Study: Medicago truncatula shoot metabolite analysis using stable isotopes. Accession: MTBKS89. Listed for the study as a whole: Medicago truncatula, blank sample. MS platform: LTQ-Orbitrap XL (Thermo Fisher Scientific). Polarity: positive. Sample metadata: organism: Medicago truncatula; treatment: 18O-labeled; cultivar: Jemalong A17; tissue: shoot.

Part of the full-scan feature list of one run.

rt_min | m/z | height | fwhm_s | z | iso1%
9.81 | 335.095 | 9.7e4 | 7 | - | -
9.83 | 133.032 | 6.4e5 | 7 | - | -
9.83 | 237.097 | 6.1e5 | 7 | - | -
9.83 | 238.074 | 5.3e5 | 7 | - | -
9.83 | 664.117 | 5.0e5 | 7 | - | -
9.83 | 286.150 | 4.7e5 | 7 | - | -
9.83 | 321.116 | 4.4e5 | 7 | - | -
9.83 | 189.123 | 3.7e5 | 7 | - | -
9.83 | 269.123 | 3.7e5 | 7 | - | -
9.83 | 299.134 | 3.5e5 | 7 | - | -
9.83 | 291.105 | 3.3e5 | 7 | 1 | 11
9.83 | 137.065 | 3.0e5 | 5 | - | -
9.83 | 104.053 | 2.7e5 | 7 | - | -
9.83 | 247.129 | 2.5e5 | 5 | - | -
9.83 | 135.065 | 2.2e5 | 7 | - | -
9.83 | 332.562 | 2.1e5 | 5 | - | -
9.83 | 353.156 | 2.0e5 | 5 | - | -
9.83 | 101.060 | 1.7e5 | 7 | - | -
9.83 | 137.081 | 1.7e5 | 7 | - | -
9.83 | 107.070 | 1.4e5 | 9 | - | -
9.83 | 175.108 | 1.4e5 | 7 | - | -
9.83 | 224.095 | 1.4e5 | 7 | - | -
9.83 | 275.053 | 1.4e5 | 5 | - | -
9.83 | 219.086 | 1.1e5 | 5 | - | -
9.83 | 131.070 | 1.1e5 | 7 | - | -
9.83 | 117.055 | 1.0e5 | 7 | - | -
9.83 | 328.160 | 9.6e4 | 5 | - | -
9.83 | 180.100 | 9.5e4 | 7 | - | -
9.86 | 124.039 | 5.3e5 | 7 | - | -
9.86 | 282.155 | 1.6e5 | 11 | - | -
9.86 | 312.130 | 1.3e5 | 9 | - | -
9.89 | 332.123 | 5.2e5 | 17 | 2 | 26
9.89 | 470.109 | 1.1e5 | 9 | - | -
9.89 | 246.145 | 1.1e5 | 9 | - | -
9.89 | 333.125 | 9.4e4 | 17 | 2 | 37
9.92 | 145.050 | 4.9e5 | 12 | - | -
9.92 | 439.179 | 4.8e5 | 21 | 1 | 15
9.92 | 153.547 | 4.5e5 | 80 | - | -
9.92 | 436.170 | 2.4e5 | 15 | 2 | 46
9.92 | 501.150 | 2.0e5 | 25 | 1 | 18
9.92 | 282.120 | 1.5e5 | 8 | - | -
9.92 | 229.078 | 9.5e4 | 29 | 2 | 18
9.96 | 283.114 | 3.1e5 | 10 | - | -
9.96 | 247.058 | 2.6e5 | 19 | 1 | 9
9.96 | 230.990 | 2.4e5 | 12 | - | -
9.96 | 324.089 | 2.4e5 | 14 | 2 | 26
9.96 | 288.069 | 1.7e5 | 10 | - | -
9.96 | 266.087 | 1.2e5 | 10 | - | -
9.99 | 195.088 | 4.7e5 | 10 | - | -
9.99 | 322.107 | 3.2e5 | 34 | 1 | 15
9.99 | 224.065 | 2.8e5 | 10 | - | -
9.99 | 193.034 | 2.7e5 | 12 | 1 | 5
9.99 | 220.042 | 2.7e5 | 12 | 2 | 17
9.99 | 423.111 | 2.2e5 | 12 | 1 | 15
9.99 | 439.076 | 2.1e5 | 12 | 1 | 13
9.99 | 647.171 | 1.6e5 | 14 | 1 | 26
9.99 | 428.137 | 1.3e5 | 14 | 2 | 40
9.99 | 229.021 | 1.1e5 | 10 | - | -
9.99 | 145.513 | 1.1e5 | 12 | - | -
9.99 | 175.024 | 1.1e5 | 12 | - | -
9.99 | 316.055 | 1.0e5 | 10 | - | -
9.99 | 388.135 | 9.7e4 | 49 | - | -
10.02 | 254.160 | 1.8e5 | 31 | - | -
10.05 | 346.125 | 1.5e5 | 10 | - | -
10.19 | 256.139 | 6.2e5 | 14 | 1 | 9
10.19 | 284.170 | 1.6e5 | 14 | 1 | 12
10.19 | 314.145 | 1.1e5 | 12 | 1 | 13
10.19 | 277.069 | 9.7e4 | 16 | 1 | 11
10.22 | 239.113 | 6.1e5 | 14 | 1 | 10
10.26 | 184.058 | 3.0e5 | 13 | 1 | 8
10.26 | 207.134 | 9.5e4 | 15 | - | -
10.29 | 246.145 | 1.3e5 | 11 | - | -
10.35 | 312.129 | 3.5e5 | 14 | 1 | 12
10.35 | 113.133 | 1.8e5 | 363 | 1 | 8
10.38 | 256.129 | 3.2e5 | 11 | 1 | 14
10.38 | 317.084 | 1.4e5 | 51 | 1 | 15
10.38 | 499.177 | 1.1e5 | 9 | - | -
10.38 | 205.078 | 9.9e4 | 12 | - | -
10.41 | 227.064 | 3.9e5 | 12 | 1 | 7
10.43 | 217.130 | 2.1e5 | 12 | 1 | 10
10.43 | 167.013 | 1.4e5 | 49 | - | -
10.52 | 163.060 | 5.0e5 | 9 | - | -
10.52 | 256.139 | 4.2e5 | 13 | 1 | 12
10.55 | 171.149 | 3.9e5 | 11 | - | -
10.55 | 144.541 | 3.3e5 | 13 | - | -
10.55 | 170.081 | 1.4e5 | 15 | 1 | 10
10.62 | 263.087 | 3.6e5 | 15 | 1 | 11
10.62 | 436.342 | 2.9e5 | 63 | 1 | 29
10.68 | 125.986 | 3.1e5 | 12 | - | -
10.74 | 130.050 | 3.6e5 | 10 | 1 | 5
10.78 | 202.180 | 1.3e5 | 14 | - | -
10.81 | 326.145 | 1.2e5 | 21 | 1 | 13
10.84 | 153.547 | 5.7e5 | 19 | 2 | 14
10.88 | 229.078 | 2.2e5 | 21 | - | -
10.94 | 247.058 | 4.9e5 | 15 | 1 | 8
10.94 | 470.109 | 4.0e5 | 17 | 1 | 14
10.94 | 371.155 | 3.5e5 | 11 | 1 | 15
10.94 | 441.155 | 3.3e5 | 17 | 1 | 18
10.94 | 518.140 | 3.3e5 | 19 | 1 | 18
10.94 | 461.162 | 3.1e5 | 15 | 1 | 16
10.94 | 254.160 | 2.9e5 | 23 | 1 | 15
10.94 | 434.224 | 2.8e5 | 11 | 1 | 14
10.94 | 417.197 | 2.8e5 | 11 | 1 | 17
10.94 | 127.039 | 2.5e5 | 27 | 1 | 7
10.94 | 428.182 | 1.8e5 | 11 | 2 | 50
10.94 | 325.113 | 1.8e5 | 11 | 1 | 20
10.94 | 644.266 | 1.7e5 | 9 | 2 | 67
10.94 | 324.134 | 1.6e5 | 15 | 2 | 28
10.94 | 316.062 | 1.3e5 | 13 | - | -
10.94 | 548.204 | 1.0e5 | 9 | 2 | 43
10.94 | 669.257 | 1.0e5 | 11 | 1 | 26
10.94 | 443.653 | 9.8e4 | 11 | - | -
10.94 | 438.167 | 9.4e4 | 11 | 2 | 28
10.97 | 444.157 | 2.5e5 | 13 | 2 | 42
10.97 | 340.109 | 1.7e5 | 13 | 2 | 24
10.97 | 445.159 | 1.1e5 | 11 | 2 | 31
11.00 | 501.150 | 5.7e5 | 19 | 1 | 22
11.00 | 144.542 | 5.0e5 | 11 | - | -
11.03 | 253.066 | 9.8e4 | 27 | - | -
11.07 | 195.088 | 5.5e5 | 63 | - | -
11.07 | 293.055 | 4.5e5 | 88 | 1 | 9
11.07 | 165.055 | 2.6e5 | 31 | 2 | 16
11.07 | 299.072 | 1.2e5 | 27 | - | -
11.10 | 308.086 | 2.4e5 | 16 | 2 | 23
11.10 | 307.083 | 1.6e5 | 14 | 2 | 20
11.10 | 308.019 | 1.2e5 | 31 | - | -
11.13 | 309.088 | 1.4e5 | 16 | 2 | 20
11.20 | 291.105 | 4.9e5 | 14 | 1 | 10
11.20 | 436.342 | 2.7e5 | 155 | - | -
11.23 | 314.181 | 2.6e5 | 12 | 1 | 13
11.23 | 286.150 | 2.2e5 | 12 | 1 | 14
11.23 | 269.123 | 1.0e5 | 12 | - | -
11.26 | 195.088 | 4.7e5 | 25 | - | -
11.41 | 125.986 | 3.8e5 | 27 | - | -
11.41 | 219.134 | 1.2e5 | 15 | - | -
11.41 | 132.004 | 1.0e5 | 54 | - | -
11.48 | 132.102 | 3.3e5 | 6 | - | -
11.48 | 171.992 | 1.2e5 | 88 | - | -
11.55 | 209.102 | 3.0e5 | 41 | - | -
11.59 | 344.089 | 1.1e5 | 13 | - | -
11.62 | 195.088 | 4.7e5 | 46 | - | -
11.62 | 145.050 | 3.4e5 | 29 | - | -
11.65 | 173.140 | 1.4e5 | 13 | - | -
11.76 | 125.986 | 3.7e5 | 45 | - | -
11.76 | 189.123 | 1.2e5 | 12 | - | -
11.80 | 182.081 | 4.7e5 | 8 | - | -
11.80 | 229.155 | 3.0e5 | 56 | - | -
11.80 | 176.055 | 1.9e5 | 12 | - | -
11.83 | 221.092 | 3.4e5 | 10 | 1 | 11
11.83 | 317.084 | 3.4e5 | 12 | 1 | 12
11.83 | 133.105 | 3.3e5 | 21 | - | -
11.83 | 295.102 | 1.6e5 | 12 | 1 | 16
11.83 | 139.050 | 1.1e5 | 12 | - | -
11.86 | 247.129 | 1.5e5 | 10 | 1 | 13
11.86 | 326.145 | 1.3e5 | 10 | 1 | 13
11.86 | 170.081 | 1.1e5 | 10 | - | -
11.89 | 182.081 | 5.8e5 | 14 | - | -
11.89 | 166.072 | 3.1e5 | 10 | - | -
11.89 | 426.197 | 1.8e5 | 8 | 1 | 18
11.89 | 132.098 | 1.4e5 | 12 | - | -
11.89 | 233.150 | 1.4e5 | 10 | - | -
11.89 | 171.534 | 9.4e4 | 10 | - | -
11.93 | 388.182 | 6.1e5 | 10 | 1 | 14
11.93 | 245.077 | 3.6e5 | 10 | 1 | 10
11.93 | 393.137 | 2.8e5 | 10 | - | -
11.93 | 113.035 | 2.6e5 | 10 | - | -
11.93 | 190.071 | 1.9e5 | 10 | - | -
11.93 | 183.042 | 9.7e4 | 8 | - | -
11.96 | 502.250 | 2.9e5 | 8 | - | -
12.00 | 132.105 | 2.6e5 | 12 | 1 | 15
12.00 | 184.072 | 1.9e5 | 10 | - | -
12.00 | 132.097 | 1.0e5 | 14 | - | -
12.00 | 132.107 | 9.8e4 | 16 | - | -
12.03 | 162.090 | 5.4e5 | 10 | 1 | 7
12.03 | 266.096 | 1.9e5 | 8 | - | -
12.03 | 160.085 | 1.8e5 | 10 | - | -
12.03 | 273.095 | 1.6e5 | 10 | 1 | 12
12.03 | 767.246 | 1.2e5 | 8 | - | -
12.03 | 296.170 | 1.2e5 | 10 | - | -
12.03 | 784.272 | 1.2e5 | 8 | - | -
12.03 | 249.054 | 9.7e4 | 12 | - | -
12.06 | 269.161 | 3.8e5 | 10 | 1 | 13
12.06 | 268.139 | 1.4e5 | 12 | - | -
12.06 | 431.214 | 1.4e5 | 8 | - | -
12.06 | 267.145 | 1.1e5 | 10 | - | -
12.13 | 260.161 | 1.7e5 | 9 | - | -
12.16 | 193.132 | 3.9e5 | 7 | 2 | 16
12.16 | 332.134 | 2.8e5 | 9 | 1 | 13
12.16 | 346.055 | 1.9e5 | 7 | - | -
12.16 | 168.618 | 9.9e4 | 7 | - | -
12.19 | 188.055 | 4.4e5 | 11 | 1 | 7
12.19 | 210.037 | 1.2e5 | 11 | - | -
12.19 | 170.045 | 1.0e5 | 11 | - | -
12.19 | 356.155 | 1.0e5 | 16 | 1 | 15
12.21 | 316.095 | 4.0e5 | 7 | 2 | 23
12.21 | 627.175 | 2.9e5 | 7 | 1 | 22
12.21 | 247.129 | 1.8e5 | 11 | 1 | 10
12.21 | 346.125 | 1.4e5 | 7 | - | -
12.21 | 324.143 | 1.3e5 | 7 | - | -
12.24 | 133.061 | 5.6e5 | 15 | - | -
